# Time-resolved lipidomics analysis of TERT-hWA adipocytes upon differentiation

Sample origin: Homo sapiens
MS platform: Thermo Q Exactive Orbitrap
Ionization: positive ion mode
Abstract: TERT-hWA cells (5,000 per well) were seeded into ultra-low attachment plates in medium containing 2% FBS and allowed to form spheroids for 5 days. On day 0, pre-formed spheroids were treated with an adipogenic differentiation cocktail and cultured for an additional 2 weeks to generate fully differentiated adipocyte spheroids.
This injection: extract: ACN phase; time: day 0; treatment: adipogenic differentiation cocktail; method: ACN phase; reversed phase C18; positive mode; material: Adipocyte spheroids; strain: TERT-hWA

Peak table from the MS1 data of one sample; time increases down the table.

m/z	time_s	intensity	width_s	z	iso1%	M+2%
309.855	1987	1.1e4	33	-	-	-
538.879	1987	9.9e3	38	-	-	-
488.820	1990	2.1e4	27	-	-	-
386.796	1990	1.6e4	55	-	-	-
377.842	1990	1.1e4	47	-	-	-
454.784	1990	1.1e4	49	-	-	-
522.772	1990	1.0e4	19	-	-	-
472.837	1990	9.9e3	14	-	-	-
314.847	1990	9.3e3	38	-	-	-
698.739	1990	8.8e3	19	-	-	-
256.088	1990	8.2e3	16	-	-	-
470.892	1992	1.4e4	66	-	-	-
285.891	1992	1.2e4	38	-	-	-
776.750	1992	1.2e4	22	-	-	-
376.836	1992	1.2e4	30	-	-	-
658.705	1992	1.1e4	11	-	-	-
278.902	1995	6.2e4	60	1	13	18
352.846	1995	3.9e4	63	-	-	-
330.864	1995	3.3e4	57	-	-	-
420.834	1995	3.2e4	33	-	-	-
544.834	1995	1.4e4	79	-	-	-
714.719	1995	1.2e4	30	-	-	-
612.824	1995	1.1e4	52	-	-	-
398.813	1995	1.1e4	22	-	-	-
270.972	1998	2.8e4	60	-	-	-
402.903	1998	1.9e4	88	-	-	-
476.848	1998	1.6e4	57	-	-	-
404.808	1998	1.1e4	27	-	-	-
688.684	1998	1.1e4	14	-	-	-
482.804	1998	1.0e4	36	-	-	-
428.798	1998	9.6e3	38	-	-	-
344.035	1998	8.7e3	25	-	-	-
508.740	1998	8.0e3	30	-	-	-
334.916	2001	1.5e4	74	-	-	-
258.930	2001	1.5e4	71	-	-	-
472.795	2001	1.4e4	46	-	-	-
408.861	2001	1.2e4	25	-	-	-
652.689	2001	8.6e3	19	-	-	-
442.884	2003	1.0e4	25	-	-	-
526.768	2003	9.1e3	36	-	-	-
251.941	2003	9.0e3	25	-	-	-
622.738	2006	1.7e4	77	-	-	-
618.775	2006	1.0e4	71	-	-	-
420.901	2006	8.0e3	19	-	-	-
424.365	2009	7.4e3	14	-	-	-
646.730	2011	1.2e4	44	-	-	-
260.002	2011	9.9e3	74	-	-	-
624.733	2014	9.7e3	41	-	-	-
433.820	2017	1.3e4	74	-	-	-
660.685	2017	1.2e4	55	-	-	-
491.812	2017	1.0e4	19	-	-	-
386.255	2017	8.6e3	19	-	-	-
496.769	2020	1.5e4	82	-	-	-
360.906	2020	1.2e4	55	-	-	-
726.632	2020	1.2e4	68	-	-	-
638.703	2020	1.1e4	68	-	-	-
556.708	2020	1.0e4	82	-	-	-
356.244	2020	9.4e3	19	-	-	-
350.327	2020	8.8e3	27	-	-	-
292.943	2023	1.3e4	77	-	-	-
279.033	2023	1.3e4	98	-	-	-
376.821	2023	1.0e4	47	-	-	-
364.862	2023	1.0e4	33	-	-	-
342.228	2023	1.0e4	77	-	-	-
497.833	2023	9.5e3	41	-	-	-
347.966	2023	9.5e3	68	-	-	-
568.715	2023	8.9e3	46	-	-	-
254.176	2023	8.3e3	27	-	-	-
566.771	2025	1.8e4	74	-	-	-
704.649	2025	1.2e4	66	-	-	-
370.819	2025	1.0e4	68	-	-	-
374.218	2025	8.3e3	44	-	-	-
315.909	2028	1.2e4	74	-	-	-
341.862	2028	9.8e3	49	-	-	-
439.830	2031	1.6e4	87	-	-	-
397.876	2031	1.5e4	87	-	-	-
490.810	2031	1.1e4	22	-	-	-
302.270	2031	8.6e3	25	-	-	-
260.223	2031	8.6e3	22	-	-	-
416.908	2033	1.3e4	85	-	-	-
282.192	2033	1.1e4	77	-	-	-
362.254	2033	1.0e4	68	-	-	-
338.254	2033	9.6e3	49	-	-	-
296.875	2036	9.9e3	49	-	-	-
385.813	2036	9.8e3	38	-	-	-
360.275	2036	8.5e3	25	-	-	-
348.837	2036	7.8e3	14	-	-	-
498.783	2039	1.7e4	77	-	-	-
342.963	2039	1.2e4	63	-	-	-
282.171	2039	1.1e4	60	-	-	-
356.849	2039	1.1e4	46	-	-	-
526.729	2039	1.1e4	58	-	-	-
278.197	2039	1.0e4	55	-	-	-
338.218	2039	9.7e3	41	-	-	-
304.300	2039	9.5e3	52	-	-	-
714.718	2039	8.9e3	27	-	-	-
354.936	2039	7.7e3	33	-	-	-
296.864	2042	1.1e4	49	-	-	-
476.308	2042	1.0e4	93	-	-	-
634.758	2047	1.3e4	79	-	-	-
504.746	2047	1.1e4	77	-	-	-
376.271	2047	9.3e3	14	-	-	-
582.743	2050	1.2e4	49	-	-	-
446.766	2050	1.1e4	47	-	-	-
630.747	2050	1.1e4	90	-	-	-
578.690	2050	1.1e4	85	-	-	-
388.343	2050	1.0e4	104	-	-	-
388.234	2055	9.3e3	85	-	-	-
428.779	2058	1.3e4	30	-	-	-
414.776	2058	1.0e4	66	-	-	-
455.803	2058	1.0e4	58	-	-	-
312.166	2061	1.2e4	24	-	-	-
313.162	2061	1.0e4	44	-	-	-
636.704	2061	1.0e4	16	-	-	-
369.312	2061	9.5e3	27	-	-	-
313.237	2061	9.3e3	25	-	-	-
274.238	2064	1.1e4	104	-	-	-
514.755	2064	1.1e4	74	-	-	-
702.745	2064	1.0e4	55	-	-	-
337.891	2066	9.2e3	27	-	-	-
266.233	2069	1.2e4	25	-	-	-
324.202	2069	1.1e4	19	-	-	-
352.249	2072	9.3e3	33	-	-	-
516.699	2072	9.3e3	22	-	-	-
254.176	2072	8.6e3	25	-	-	-
387.156	2080	9.2e3	30	-	-	-
277.216	2083	1.0e4	36	-	-	-
